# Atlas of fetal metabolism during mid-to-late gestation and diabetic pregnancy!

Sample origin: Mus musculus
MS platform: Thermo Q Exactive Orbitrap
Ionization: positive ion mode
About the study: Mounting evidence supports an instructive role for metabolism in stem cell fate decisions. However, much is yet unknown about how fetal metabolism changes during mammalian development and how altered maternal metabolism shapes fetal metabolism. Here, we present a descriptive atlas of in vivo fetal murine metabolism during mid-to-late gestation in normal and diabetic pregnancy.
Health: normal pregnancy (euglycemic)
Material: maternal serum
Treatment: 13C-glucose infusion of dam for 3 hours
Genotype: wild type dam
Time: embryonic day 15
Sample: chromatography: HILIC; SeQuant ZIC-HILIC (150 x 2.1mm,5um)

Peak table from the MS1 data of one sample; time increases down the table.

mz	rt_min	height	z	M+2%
167.1539	0.18	2.1e4	-	-
212.0903	0.24	8.5e4	-	-
212.1295	0.24	5.0e4	-	-
111.0805	0.36	4.3e3	-	-
143.0699	0.41	4.1e3	-	-
73.0653	0.47	4.4e3	-	-
212.0591	0.52	5.6e4	-	-
279.0923	0.52	5.7e3	-	-
212.1150	0.58	1.6e4	-	-
212.0717	0.58	1.6e4	-	-
211.1434	0.58	5.4e3	-	-
229.1987	0.58	4.8e3	-	-
141.1270	0.64	4.0e3	-	-
315.2518	0.69	5.3e3	-	-
166.0641	0.69	4.5e3	-	-
231.1585	0.69	4.4e3	-	-
408.3667	0.69	4.3e3	-	-
167.0812	0.69	3.8e3	-	-
157.1696	0.75	5.0e4	1	-
265.1649	0.75	5.3e3	-	-
212.0539	0.81	1.7e4	-	-
399.2113	0.81	5.4e3	-	-
260.1485	0.81	4.2e3	-	-
234.1706	0.87	5.9e3	-	-
190.1433	0.87	5.2e3	-	-
199.0961	0.87	5.0e3	-	-
205.1179	0.87	4.7e3	-	-
212.1741	0.92	5.5e4	-	-
104.0824	0.92	7.4e3	-	-
215.1383	0.92	5.0e3	-	-
234.0642	0.92	4.7e3	-	-
219.1948	0.92	4.0e3	-	-
262.1231	0.98	5.5e3	-	-
201.1844	0.98	4.7e3	-	-
89.0713	0.98	4.4e3	-	-
212.1775	1.04	7.0e4	-	-
212.0495	1.04	9.1e3	-	-
174.1485	1.04	5.4e3	-	-
424.1846	1.04	5.1e3	-	-
143.0699	1.04	4.8e3	-	-
229.1260	1.04	4.4e3	-	-
236.0806	1.04	4.3e3	-	-
212.0616	1.09	5.9e4	-	-
212.1081	1.09	2.2e4	-	-
171.1044	1.09	5.4e3	-	-
228.0061	1.09	4.4e3	-	-
212.0106	1.15	5.2e4	-	-
339.6199	1.15	6.8e3	-	-
335.1564	1.15	6.1e3	-	-
234.0374	1.15	5.3e3	-	-
170.0808	1.15	4.6e3	-	-
315.1572	1.21	8.9e4	-	-
202.0681	1.21	2.3e4	-	-
182.0928	1.21	5.2e3	-	-
388.3405	1.21	4.7e3	-	-
313.9822	1.21	4.6e3	-	-
426.1628	1.21	4.6e3	-	-
277.0939	1.27	1.2e4	-	-
126.0791	1.47	3.9e5	-	-
568.4561	1.47	3.7e5	-	-
336.5667	1.52	3.7e5	-	-
97.1003	1.56	3.5e5	-	-
540.0277	1.56	3.2e5	-	-
444.3310	1.56	3.2e5	-	-
577.5657	1.61	3.6e5	-	-
210.1847	1.61	3.5e5	-	-
256.1539	1.65	3.9e5	-	-
299.3620	1.65	3.5e5	-	-
105.0690	1.65	3.5e5	-	-
118.0650	1.65	3.4e5	-	-
762.5866	1.70	3.9e5	-	-
70.8198	1.70	3.8e5	-	-
395.2995	1.74	3.6e5	-	-
111.0805	1.74	3.2e5	-	-
274.2158	1.74	2.9e5	-	-
242.2107	1.79	4.0e5	-	-
365.2998	1.79	3.8e5	-	-
123.0803	1.79	3.8e5	-	-
271.1774	1.79	3.8e5	-	-
518.3216	1.79	3.5e5	-	-
305.2577	1.79	3.5e5	-	-
432.2368	1.79	3.5e5	-	-
240.2313	1.79	3.4e5	-	-
257.2219	1.79	3.2e5	-	-
403.9902	1.79	3.0e5	-	-
135.1165	1.79	3.0e5	-	-
256.2190	1.79	2.7e5	-	-
292.2389	1.84	3.6e5	-	-
324.2005	1.84	3.5e5	-	-
141.0906	1.84	3.1e5	-	-
433.1484	1.84	2.5e5	-	-
115.0753	1.88	3.8e5	-	-
215.1271	1.88	2.8e5	-	-
179.0631	1.93	3.7e5	-	-
417.1529	1.93	3.5e5	-	-
441.3311	1.93	2.9e5	-	-
239.1748	1.97	3.5e5	-	-
509.2777	1.97	2.2e5	-	-
166.1222	2.02	3.6e5	-	-
216.1589	2.02	3.6e5	-	-
285.1324	2.02	3.4e5	-	-
143.1064	2.02	3.1e5	-	-
419.3143	2.02	2.2e5	-	-
121.1011	2.07	2.2e5	-	-
875.7857	2.07	2.2e5	-	-
282.3529	2.11	1.9e5	-	-
172.1157	2.11	1.3e5	-	-
282.3171	2.16	3.2e5	-	-
128.1068	2.16	2.0e5	-	-
209.1258	2.16	1.7e5	-	-
460.2809	2.21	2.2e5	-	-
201.1303	2.21	2.1e5	-	-
872.7674	2.21	1.8e5	-	-
436.2805	2.21	1.6e5	-	-
876.7952	2.21	1.5e5	-	-
138.0910	2.21	1.5e5	-	-
183.1124	2.21	1.4e5	-	-
236.1657	2.21	1.2e5	-	-
197.0931	2.26	3.8e5	-	-
585.5312	2.26	1.6e5	-	-
383.3258	2.26	1.3e5	-	-
135.1165	2.26	1.0e5	-	-
389.1850	2.26	1.0e5	-	-
100.0759	2.31	3.0e5	-	-
175.0897	2.31	1.5e5	-	-
282.1096	2.31	1.3e5	-	-
72.0441	2.31	1.2e5	-	-
274.1638	2.31	7.6e4	-	-
169.0855	2.31	7.4e4	-	-
342.3104	2.36	3.3e5	-	-
156.1016	2.36	2.4e5	-	-
282.2361	2.36	2.1e5	-	-
246.1693	2.36	1.5e5	-	-
714.6157	2.36	1.0e5	-	-
877.7993	2.36	9.3e4	-	-
200.1277	2.36	8.7e4	-	-
385.3412	2.41	3.8e5	-	-
132.1017	2.41	2.6e5	-	-
86.0605	2.41	1.7e5	-	-
201.1248	2.41	1.3e5	-	-
202.0527	2.41	1.3e5	-	-
410.0962	2.41	9.6e4	-	-
187.1260	2.41	8.5e4	-	-
313.3202	2.46	3.6e5	-	-
162.1121	2.46	2.1e5	-	-
591.3622	2.46	9.2e4	-	-
283.4113	2.46	8.7e4	-	-
234.1331	2.46	7.4e4	-	-
897.7712	2.46	5.5e4	-	-
218.1746	2.51	3.1e5	-	-
175.0476	2.51	8.3e4	-	-
469.3986	2.51	7.7e4	-	-
183.1014	2.51	6.2e4	-	-
420.3178	2.51	6.0e4	-	-
150.0581	2.56	2.0e5	-	-
159.1125	2.56	1.6e5	-	-
609.3433	2.56	1.3e5	1	-
123.0190	2.56	1.2e5	-	-
124.0967	2.56	9.1e4	-	-
124.0523	2.56	7.7e4	-	-
280.3177	2.56	6.8e4	-	-
127.0501	2.56	6.6e4	-	-
404.3259	2.62	3.6e5	1	-
304.2990	2.62	8.1e4	-	-
429.3134	2.62	7.2e4	-	-
175.0862	2.62	7.0e4	-	-
273.0840	2.62	4.9e4	-	-
148.0601	2.62	4.7e4	-	-
269.0892	2.62	4.4e4	-	-
192.0686	2.67	3.3e5	-	-
130.0861	2.67	1.8e5	-	-
136.0391	2.67	1.2e5	-	-
203.1271	2.67	7.6e4	-	-
123.0593	2.67	7.1e4	-	-
160.0424	2.67	5.4e4	-	-
531.3640	2.67	4.6e4	-	-
169.1220	2.67	3.8e4	-	-
330.1690	2.67	3.8e4	-	-
176.0373	2.72	3.5e5	-	-
160.0965	2.72	3.4e5	-	-
154.0495	2.72	1.9e5	-	-
123.0404	2.72	1.5e5	-	-
434.3365	2.72	1.3e5	-	-
176.1278	2.72	1.2e5	-	-
190.0861	2.72	9.8e4	-	-
123.0695	2.72	5.7e4	-	-
123.0907	2.72	5.6e4	-	-
201.1019	2.72	5.5e4	-	-
191.1102	2.72	5.5e4	-	-
225.1092	2.72	4.2e4	-	-
175.1156	2.72	4.1e4	-	-
177.0656	2.72	4.1e4	-	-
205.0637	2.72	3.1e4	-	-
247.1659	2.77	3.6e5	1	-
380.0859	2.77	2.9e5	-	-
271.0740	2.77	2.3e5	-	-
190.0495	2.77	2.0e5	-	-
116.0707	2.77	1.0e5	-	-
153.0450	2.77	6.5e4	-	-
233.0915	2.82	3.8e5	1	-
188.0915	2.82	2.4e5	-	-
590.3588	2.82	2.4e5	-	-
262.0234	2.82	1.9e5	-	-
146.0809	2.82	1.4e5	-	-
206.0844	2.82	8.4e4	-	-
147.0762	2.82	5.5e4	-	-
244.9969	2.82	5.3e4	-	-
217.1065	2.82	5.0e4	-	-
170.0809	2.82	3.4e4	-	-
144.0653	2.87	3.5e5	1	-
142.0861	2.87	2.3e5	-	-
231.1333	2.87	1.4e5	-	-
178.0530	2.87	9.5e4	-	-
220.1362	2.87	7.1e4	-	-
212.1758	2.87	5.5e4	-	-
172.1521	2.87	4.2e4	-	-
283.1532	2.87	4.0e4	-	-
153.1160	2.87	3.9e4	-	-
195.0762	2.87	3.0e4	-	-
282.2215	2.93	1.5e5	-	-
139.0500	2.93	1.0e5	-	-
212.0121	2.93	5.3e4	-	-
118.1227	2.93	5.2e4	-	-
295.3102	2.93	4.2e4	-	-
272.0777	2.93	2.7e4	-	-
151.1115	2.93	2.3e4	-	-
190.1070	2.98	3.6e5	-	-
282.2295	2.98	2.4e5	1	-
109.0320	2.98	5.9e4	-	-
192.1317	2.98	5.4e4	-	-
219.1739	2.98	4.7e4	-	-
214.0470	2.98	3.2e4	-	-
128.0705	2.98	2.7e4	-	-
308.0845	2.98	2.7e4	-	-
286.1026	3.03	2.2e5	-	-
168.1016	3.03	1.5e5	-	-
168.0653	3.03	1.5e5	-	-
154.0607	3.03	9.6e4	-	-
212.1030	3.03	9.2e4	-	-
144.9819	3.03	8.3e4	-	-
221.0148	3.03	6.4e4	-	-
240.9996	3.03	4.9e4	-	-
85.0652	3.03	3.8e4	-	-
113.0710	3.03	3.3e4	-	-
878.8050	3.03	2.9e4	-	-
209.1015	3.03	2.8e4	-	-
199.1074	3.03	2.4e4	-	-
133.0792	3.03	1.8e4	-	-
169.0605	3.08	2.8e5	-	-
219.0179	3.08	1.9e5	-	-
282.1565	3.08	8.2e4	-	-
193.0944	3.08	6.7e4	-	-
245.1490	3.08	6.4e4	-	-
236.0445	3.08	5.0e4	-	-
150.0547	3.08	2.9e4	-	-
212.0743	3.08	2.3e4	-	-
201.1119	3.08	1.8e4	-	-
276.1950	3.13	7.3e4	-	-
240.1014	3.13	4.4e4	-	-
237.1227	3.13	4.0e4	-	-
377.1445	3.13	3.9e4	-	-
164.0666	3.13	3.3e4	-	-
312.1293	3.13	2.4e4	-	-
224.1852	3.13	2.3e4	-	-
332.1845	3.13	1.9e4	-	-
175.0962	3.13	1.8e4	-	-
223.1072	3.18	2.8e5	1	-
283.1029	3.18	1.6e5	-	-
151.0612	3.18	1.4e5	-	-
188.0702	3.18	8.9e4	-	-
228.0623	3.18	7.1e4	-	-
105.0742	3.18	5.1e4	-	-
136.0755	3.18	2.9e4	-	-
246.0731	3.18	2.8e4	-	-
254.1017	3.18	2.1e4	-	-
164.0371	3.18	2.0e4	-	-
134.0810	3.24	2.2e5	-	-
192.0651	3.24	1.2e5	-	-
245.1126	3.24	1.1e5	-	-
244.0364	3.24	3.6e4	-	-
184.0964	3.24	2.0e4	-	-
256.0581	3.24	2.0e4	-	-
247.1283	3.24	1.9e4	-	-
139.1115	3.24	1.8e4	-	-
224.0912	3.29	2.8e5	1	-
150.1122	3.29	9.6e4	-	-
160.0754	3.29	4.7e4	-	-
199.1689	3.29	3.2e4	-	-
178.1071	3.29	2.7e4	-	-
218.1210	3.29	2.7e4	-	-
202.0682	3.29	2.2e4	-	-
242.0993	3.34	9.6e4	-	-
309.1436	3.34	9.3e4	-	-
231.0834	3.34	7.0e4	-	-
122.0811	3.34	5.2e4	-	-
268.1034	3.34	4.7e4	-	-
113.0346	3.34	4.1e4	-	-
251.1382	3.34	2.4e4	-	-
180.1015	3.34	2.2e4	-	-
391.9596	3.39	1.5e4	-	-
257.1683	3.39	1.5e4	-	-
217.1178	3.44	2.1e5	-	-
212.1258	3.44	7.7e4	-	-
251.0767	3.44	5.5e4	-	-
313.1746	3.44	4.6e4	-	-
253.2632	3.44	4.2e4	-	-
228.2680	3.44	3.8e4	-	-
226.1279	3.44	3.7e4	-	-
342.2012	3.44	3.7e4	-	-
329.0040	3.44	3.1e4	-	-
165.1132	3.44	2.9e4	-	-
217.0815	3.44	2.9e4	-	-
620.3152	3.44	2.8e4	-	-
340.1017	3.44	2.3e4	-	-
415.2976	3.44	2.2e4	-	-
327.1541	3.44	2.2e4	-	-
230.1017	3.44	1.9e4	-	-
104.0426	3.44	1.6e4	-	-
143.0700	3.44	1.5e4	-	-
169.1332	3.44	1.4e4	-	-
258.1078	3.50	2.1e5	-	-
261.0282	3.50	7.7e4	-	-
257.1124	3.50	6.0e4	-	-
257.9801	3.50	4.7e4	-	-
151.0863	3.50	4.0e4	-	-
248.0693	3.50	3.6e4	-	-
156.0417	3.50	3.2e4	-	-
234.1501	3.50	2.9e4	-	-
227.1019	3.50	2.1e4	-	-
141.1132	3.50	2.0e4	-	-
88.0220	3.50	1.9e4	-	-
262.1926	3.50	1.7e4	-	-
413.3360	3.50	1.6e4	-	-
134.0099	3.56	1.6e4	-	-
240.0708	3.56	1.4e4	-	-
242.1130	3.61	1.0e5	-	-
256.1649	3.61	9.1e4	-	-
213.0519	3.61	8.5e4	-	-
212.0863	3.61	6.1e4	-	-
267.0968	3.61	4.4e4	-	-
323.1803	3.61	2.1e4	-	-
165.0859	3.61	1.5e4	-	-
157.1221	3.61	1.4e4	-	-
245.0264	3.61	1.4e4	-	-
219.1415	3.67	1.7e5	-	-
271.0917	3.67	1.0e5	-	-
180.0862	3.67	8.3e4	-	-
200.1641	3.67	7.8e4	-	-
90.0553	3.67	5.7e4	-	-
139.0421	3.67	5.4e4	-	-
162.0546	3.67	4.5e4	-	-
250.1278	3.67	4.5e4	-	-
136.0616	3.67	4.3e4	-	-
276.1800	3.67	4.2e4	-	-
259.1111	3.67	2.3e4	-	-
236.1121	3.67	1.7e4	-	-
245.0952	3.67	1.7e4	-	-
165.0756	3.67	1.6e4	-	-
220.1448	3.72	7.3e4	-	-
193.0973	3.72	6.1e4	-	-
126.0661	3.72	5.8e4	-	-
384.1784	3.72	3.6e4	-	-
212.0801	3.72	3.1e4	-	-
371.1581	3.72	3.0e4	-	-
192.0864	3.72	2.7e4	-	-
135.0754	3.72	2.6e4	-	-
182.0478	3.72	1.7e4	-	-
171.0760	3.78	1.6e5	-	-
130.0650	3.78	1.2e5	-	-
114.0977	3.78	1.1e5	-	-
114.0618	3.78	9.9e4	-	-
124.0392	3.78	8.1e4	-	-
328.1380	3.78	7.0e4	-	-
186.0757	3.78	7.0e4	-	-
158.0951	3.78	6.2e4	-	-
114.0607	3.78	5.6e4	-	-
293.2578	3.78	4.9e4	-	-
190.0141	3.78	3.6e4	-	-
114.0728	3.78	3.3e4	-	-
182.1020	3.78	3.1e4	-	-
234.9820	3.78	3.1e4	-	-
156.0651	3.78	2.6e4	-	-
183.0414	3.78	2.1e4	-	-
114.0336	3.83	1.6e5	-	-
168.0321	3.83	1.4e5	-	-
395.3369	3.83	1.3e5	1	-
210.1332	3.83	6.7e4	-	-
114.0491	3.83	6.3e4	-	-
114.0748	3.83	6.0e4	-	-
158.1404	3.83	5.7e4	-	-
115.0866	3.83	4.8e4	-	-
600.3542	3.83	4.4e4	-	-
158.1103	3.83	4.2e4	-	-
221.1482	3.83	3.5e4	-	-
114.0581	3.83	3.4e4	-	-
192.1049	3.83	3.1e4	-	-
352.1968	3.83	3.0e4	-	-
126.0219	3.83	2.2e4	-	-
229.1177	3.83	2.0e4	-	-
227.1244	3.89	2.9e5	-	-
